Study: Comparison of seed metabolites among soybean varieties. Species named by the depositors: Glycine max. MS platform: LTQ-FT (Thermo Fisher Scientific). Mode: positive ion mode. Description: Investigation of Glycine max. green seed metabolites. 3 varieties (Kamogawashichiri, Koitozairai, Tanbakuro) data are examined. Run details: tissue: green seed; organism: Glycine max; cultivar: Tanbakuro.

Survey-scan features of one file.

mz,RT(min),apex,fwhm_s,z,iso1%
235.181,0.47,1.2e4,29,1,18
235.181,0.82,1.2e4,29,-,-
235.181,1.32,1.0e4,39,-,-
235.181,1.60,8.3e3,11,-,-
235.180,1.93,7.2e3,44,-,-
235.182,2.13,6.5e3,12,1,17
235.181,2.82,6.3e3,39,-,-
235.180,3.82,6.4e3,63,-,-
235.180,4.31,6.0e3,68,-,-
235.181,4.42,5.6e3,12,-,-
562.337,4.81,9.5e3,10,-,-
192.061,4.89,6.6e3,13,-,-
192.062,4.92,9.9e3,20,-,-
562.839,4.96,9.1e3,17,-,-
197.041,4.99,1.1e4,14,-,-
192.063,4.99,7.6e3,12,-,-
1494.526,5.02,5.7e3,25,-,-
266.017,5.05,8.8e3,18,-,-
192.062,5.05,7.8e3,14,-,-
265.015,5.08,1.7e4,18,-,-
197.041,5.08,9.6e3,8,-,-
1101.699,5.28,1.3e4,14,1,66
1139.654,5.47,3.7e4,22,1,63
1139.615,5.47,6.0e3,19,1,64
1139.702,5.51,5.6e3,22,1,75
458.770,5.66,2.2e4,11,-,-
374.809,5.66,1.8e4,9,-,-
290.847,5.66,1.6e4,11,-,-
628.692,5.66,1.0e4,7,-,-
542.731,5.66,9.2e3,9,-,-
206.886,5.66,5.6e3,16,-,-
148.061,6.02,1.5e4,9,-,-
148.061,6.02,6.6e3,18,-,-
564.215,6.14,9.8e4,11,1,16
564.227,6.14,1.9e4,9,-,-
564.206,6.14,1.5e4,9,-,-
564.237,6.14,1.3e4,6,-,-
455.117,6.14,6.7e3,9,-,-
593.216,6.17,7.0e3,9,-,-
652.231,6.17,6.3e3,11,-,-
